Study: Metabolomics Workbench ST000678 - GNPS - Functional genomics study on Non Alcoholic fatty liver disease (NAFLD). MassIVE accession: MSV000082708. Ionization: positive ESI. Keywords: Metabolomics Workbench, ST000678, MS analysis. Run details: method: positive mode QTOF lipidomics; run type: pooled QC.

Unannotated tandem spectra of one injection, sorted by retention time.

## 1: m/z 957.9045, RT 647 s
658.5767 (100), 940.8323 (99), 657.5751 (86), 633.5723 (80), 634.5767 (62), 632.5679 (58), 656.5652 (39), 605.5420 (38), 604.5353 (37), 629.5455 (26), 631.5630 (25), 630.5477 (24), 606.5468 (23), 579.5248 (20), 603.5349 (15), 578.5239 (13), 683.5908 (13), 922.8307 (13), 580.5289 (12), 628.5358 (11), 655.5698 (10), 686.6157 (7), 340.2933 (7), 684.5986 (6), 290.2536 (5), 339.2886 (5), 577.5142 (5), 685.6134 (5)

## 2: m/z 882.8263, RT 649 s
882.8259 (100), 581.5363 (18), 580.5316 (16), 579.5255 (13), 582.5493 (11), 608.5602 (10), 583.5508 (8), 609.5634 (7), 607.5574 (5), 577.5206 (4), 605.5543 (3), 606.5480 (3), 578.5255 (2), 555.5173 (1), 552.5062 (1), 554.5084 (1), 607.5845 (1), 553.5162 (1)

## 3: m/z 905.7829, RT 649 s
606.5521 (100), 605.5486 (78), 604.5374 (75), 603.5334 (55), 578.5222 (39), 632.5692 (38), 577.5192 (28), 631.5660 (22), 888.8102 (20), 634.5861 (6), 902.9446 (6), 265.2531 (5), 580.5377 (5)

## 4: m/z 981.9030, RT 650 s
964.8406 (100), 682.5861 (79), 604.5394 (58), 658.5857 (47), 603.5357 (38), 681.5811 (34), 632.5678 (27), 657.5808 (25), 630.5519 (22), 656.5697 (21), 631.5660 (15), 629.5511 (13), 655.5629 (10), 339.2892 (10), 606.5504 (10), 654.5517 (10), 946.8309 (10), 680.5671 (9), 708.6017 (7), 628.5356 (7), 660.5997 (7), 343.3003 (6), 605.5472 (6), 978.7219 (5), 627.5373 (4), 653.5488 (4), 340.2934 (4)

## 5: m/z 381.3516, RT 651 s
381.3512 (100), 102.1276 (73), 103.1308 (28), 299.2737 (17), 311.2715 (8), 229.1900 (6), 203.1833 (5), 285.2486 (5), 135.1210 (5), 161.1293 (5), 325.2973 (5), 217.1977 (4), 149.1349 (4), 271.2340 (4), 243.2129 (4), 185.1345 (4), 201.1655 (4), 189.1666 (4), 173.1273 (3), 121.1020 (3), 205.1876 (3), 257.2302 (3), 215.1792 (3), 187.1503 (3), 297.2445 (3), 145.1059 (3), 119.0862 (3)

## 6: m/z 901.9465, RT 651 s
603.5331 (100), 602.5225 (48), 604.5373 (30), 601.5185 (26), 578.5192 (23), 577.5200 (15), 619.5661 (12), 884.7780 (11), 630.5583 (8), 576.5148 (7), 629.5456 (6), 628.5301 (6), 591.5328 (5), 631.5679 (4)

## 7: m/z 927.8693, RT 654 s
604.5336 (100), 628.5379 (51), 603.5317 (50), 627.5334 (24), 910.7942 (23), 629.5509 (10), 339.2909 (9), 602.5248 (7), 630.5516 (6), 289.2531 (5), 645.5758 (5), 605.5520 (4), 340.2935 (4)

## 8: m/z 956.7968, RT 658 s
657.5804 (100), 633.5800 (81), 605.5492 (72), 655.5647 (67), 939.8380 (64), 629.5497 (44), 631.5649 (41), 687.6278 (40), 603.5333 (33), 683.5958 (26), 659.5980 (16), 921.8253 (15), 601.5178 (14), 573.4870 (13), 579.5331 (13), 627.5349 (12), 317.2838 (10), 685.6142 (8), 289.2523 (8), 339.2893 (7), 577.5204 (7), 953.8022 (6), 341.3054 (5), 299.2720 (5), 271.2412 (5)

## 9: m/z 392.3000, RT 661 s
149.0221 (100), 150.0256 (51), 167.0327 (14), 280.1618 (8), 279.1584 (6), 168.0360 (6)

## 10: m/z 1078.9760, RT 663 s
1078.9739 (100), 1039.8669 (11), 578.5105 (7), 88.1120 (6), 577.5128 (5), 550.4913 (4), 551.5018 (4), 549.5016 (4), 522.4614 (3), 805.7206 (3), 760.5610 (3), 1019.7917 (2), 1039.8408 (2), 1061.9216 (2), 1039.9106 (2), 687.6578 (1), 579.5226 (1), 138.0519 (1), 550.4761 (1)

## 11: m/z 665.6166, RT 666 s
665.6212 (100), 383.3685 (15), 301.2906 (15), 630.5614 (3), 553.3416 (2), 443.3836 (2), 369.3611 (2), 608.3945 (2), 363.3387 (2), 287.2707 (2), 609.4245 (2), 175.1513 (2), 313.2877 (2), 609.3801 (2), 511.4507 (1), 259.2506 (1), 497.2570 (1), 189.1606 (1), 647.5903 (1), 539.4766 (1), 229.1989 (1), 133.0990 (1), 341.3012 (1), 389.3468 (1), 121.1041 (1), 377.3383 (1), 342.3146 (1), 275.2669 (1)

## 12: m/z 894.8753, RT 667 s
607.5649 (100), 579.5336 (54), 593.5507 (30), 621.5807 (20), 565.5182 (11), 635.5908 (5)

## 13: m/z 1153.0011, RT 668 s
1153.0070 (100), 853.7289 (28), 603.5356 (17), 879.7397 (6), 1057.7686 (6), 985.7541 (4), 881.7498 (4), 577.5185 (4), 571.4665 (4), 575.5063 (4), 601.5129 (3), 573.4910 (2), 599.4943 (2), 547.4719 (2), 1117.8219 (2), 1092.8715 (2), 1075.7725 (2), 835.7289 (2), 855.7520 (2), 1087.7874 (2), 339.2910 (1), 627.5379 (1), 1117.8987 (1), 1067.8818 (1), 1117.8551 (1), 829.7182 (1), 1069.7787 (1), 233.1911 (1)

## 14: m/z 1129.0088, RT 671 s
1129.0103 (100), 829.7289 (19), 855.7460 (16), 577.5184 (15), 603.5353 (15), 573.4861 (14), 575.5032 (8), 547.4733 (6), 549.4848 (4), 601.5186 (4), 857.7568 (3), 1043.8915 (2), 1111.9840 (2), 811.7206 (2), 605.5460 (1), 883.7888 (1), 339.2921 (1), 355.0679 (1), 846.7557 (1), 837.7191 (1)

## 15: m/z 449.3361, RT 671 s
449.3382 (100), 59.0633 (55), 432.3148 (3)

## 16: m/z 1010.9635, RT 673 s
687.6273 (100), 711.6281 (33), 993.8852 (32), 627.5343 (31), 289.2524 (8), 659.5963 (7), 423.3831 (6), 339.2896 (6), 975.8754 (6), 271.2422 (6), 633.5819 (5), 655.5656 (5), 685.6125 (5), 599.5023 (4), 739.6588 (4)

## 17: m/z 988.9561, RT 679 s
689.6355 (100), 688.6323 (84), 604.5388 (47), 605.5414 (40), 717.6655 (30), 687.6279 (27), 603.5342 (22), 576.5071 (21), 971.8916 (20), 716.6639 (18), 577.5119 (16), 715.6545 (14), 691.6531 (13), 690.6497 (11), 662.6168 (9), 663.6194 (9), 575.5056 (8), 661.6050 (8), 602.5222 (6), 714.6505 (6), 631.5558 (4), 660.6010 (4)

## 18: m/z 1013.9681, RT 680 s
714.6469 (100), 688.6318 (69), 996.9048 (52), 713.6438 (51), 630.5540 (51), 716.6631 (47), 687.6287 (37), 629.5512 (33), 602.5226 (30), 604.5375 (27), 601.5189 (21), 715.6594 (20), 603.5347 (18), 686.6167 (10), 978.8927 (8), 742.6772 (8), 740.6642 (7), 662.6160 (7), 658.5867 (6), 1010.6810 (5), 632.5690 (5), 685.6111 (5), 660.6006 (5)

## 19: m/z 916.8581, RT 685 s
603.5336 (100), 617.5498 (43), 575.5018 (43), 589.5238 (6), 631.5552 (6), 899.8494 (6), 591.5552 (4), 629.5381 (4)

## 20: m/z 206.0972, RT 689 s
150.0267 (100), 149.0234 (53), 164.9570 (32), 171.1037 (32), 119.0270 (20), 188.9919 (14), 105.9539 (12), 171.0638 (11), 88.1112 (9), 104.9926 (8), 171.9738 (8), 65.0431 (7), 129.9540 (7), 147.0879 (6), 145.9598 (6), 123.0882 (5), 121.0293 (5), 153.0585 (5), 169.9695 (5), 160.1085 (5), 125.0589 (4)

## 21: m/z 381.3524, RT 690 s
102.1280 (100), 103.1311 (42), 381.3498 (13)

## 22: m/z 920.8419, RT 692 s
621.5576 (100), 920.8437 (100), 649.5872 (34), 623.5757 (13), 369.3500 (6)

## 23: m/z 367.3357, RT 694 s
88.1131 (100), 89.1162 (35)

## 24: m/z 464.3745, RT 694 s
74.0976 (100), 343.0083 (19), 88.1143 (13), 447.3287 (9), 447.1011 (7), 447.1101 (7), 391.2966 (6), 447.1347 (4)

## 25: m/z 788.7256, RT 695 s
184.0719 (100), 788.7253 (99), 369.3507 (90), 383.3648 (28), 771.6880 (17), 603.5330 (16), 745.4681 (11), 186.0770 (8), 647.4935 (8), 383.3872 (7), 185.0752 (7), 524.3792 (7), 381.3343 (7), 287.2662 (5), 243.2101 (5)

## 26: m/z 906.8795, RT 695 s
607.5615 (100), 605.5425 (90), 633.6144 (65), 606.5505 (65), 604.5363 (31), 607.6040 (20), 579.5343 (18), 577.5168 (18), 633.5766 (16), 635.6350 (14), 889.8263 (11), 647.6367 (11), 624.5093 (8), 621.6112 (8), 549.4910 (8), 632.5673 (7), 603.5270 (6), 889.8621 (6)

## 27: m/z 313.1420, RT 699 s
149.0230 (100), 91.0545 (63), 313.1415 (37), 205.0884 (27), 170.0808 (11), 175.1501 (5), 269.0361 (5), 271.1659 (4), 212.1309 (4)

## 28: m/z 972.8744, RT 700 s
972.8787 (100), 673.5933 (84), 649.5915 (13), 955.8797 (4)

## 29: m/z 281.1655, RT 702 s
151.0277 (100), 150.0260 (85), 149.0226 (55), 281.1639 (24), 207.0897 (18), 206.0882 (9), 122.0313 (4)

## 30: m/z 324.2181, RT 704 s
324.2202 (100), 149.0234 (59), 279.1591 (34), 205.0843 (25), 307.1663 (9), 223.1141 (7), 86.0988 (5), 282.1623 (4), 279.1829 (4), 139.0153 (4), 222.1285 (3), 282.1848 (3), 241.1759 (2)

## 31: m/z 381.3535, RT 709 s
102.1283 (100), 381.3521 (71), 103.1320 (36), 299.2749 (11), 311.2739 (9), 203.1776 (5), 191.1795 (4)

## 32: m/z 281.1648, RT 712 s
151.0283 (100), 150.0263 (85), 149.0229 (55), 281.1660 (22), 207.0932 (14), 206.0878 (9), 205.0872 (5)

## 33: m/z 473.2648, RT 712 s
473.2708 (100), 413.2662 (31), 59.0619 (14), 88.1133 (8), 413.2917 (4), 195.0919 (2)

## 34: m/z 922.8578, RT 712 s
922.8568 (100), 623.5737 (96), 649.5933 (54), 621.5648 (5), 367.3312 (4)

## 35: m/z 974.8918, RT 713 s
974.8912 (100), 675.6080 (63), 649.5936 (52), 647.5716 (4), 623.5783 (3), 621.5558 (3)

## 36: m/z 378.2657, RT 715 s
100.1115 (100), 317.9924 (21), 311.0244 (14), 149.0212 (13), 257.9333 (12), 205.0790 (11), 88.1135 (10), 240.9398 (8), 99.0894 (5), 361.1968 (5), 83.0869 (5), 297.0003 (4), 257.9674 (4)

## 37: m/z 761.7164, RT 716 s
761.7162 (100), 184.0728 (20), 369.3524 (12), 367.3355 (4), 185.0757 (4), 473.4404 (3), 621.5590 (2), 375.3662 (1), 595.5535 (1), 393.3723 (1), 553.5038 (1), 189.1662 (1), 553.5175 (1), 259.2430 (1), 301.2975 (1), 287.2755 (1)

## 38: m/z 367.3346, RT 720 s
88.1123 (100), 89.1150 (34), 367.3367 (9)

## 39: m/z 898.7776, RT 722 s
898.7690 (100), 575.5026 (10), 599.5037 (5), 601.5200 (4), 627.5345 (4), 603.5390 (2), 881.7830 (2), 339.2855 (1), 881.7424 (1), 881.5706 (1), 629.5524 (1), 573.4800 (1), 289.2494 (1), 577.5216 (1), 863.7510 (1), 782.5640 (1), 205.1946 (1), 713.6431 (1), 271.2441 (1), 573.5073 (1)

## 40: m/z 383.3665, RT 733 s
383.3657 (100), 301.1396 (51), 301.2884 (14), 313.2880 (7), 287.2722 (4), 189.1631 (3), 175.1467 (3), 229.1940 (2)

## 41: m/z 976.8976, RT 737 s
976.9045 (100), 649.5912 (50), 677.6229 (19), 621.5598 (9), 651.6072 (6), 623.5768 (6), 675.6021 (4)

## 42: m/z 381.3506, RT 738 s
102.1280 (100), 381.3515 (47), 103.1311 (41), 299.2719 (7), 311.2739 (4)

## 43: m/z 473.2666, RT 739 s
473.2640 (100), 413.2647 (29), 59.0624 (12), 414.2670 (4), 88.1114 (4), 415.2691 (3), 301.1520 (2), 301.1355 (2), 211.0031 (2), 410.9795 (2), 390.2177 (2), 302.1393 (2), 357.1379 (1), 226.9962 (1), 384.9986 (1), 378.9194 (1), 325.0125 (1), 415.0317 (1)
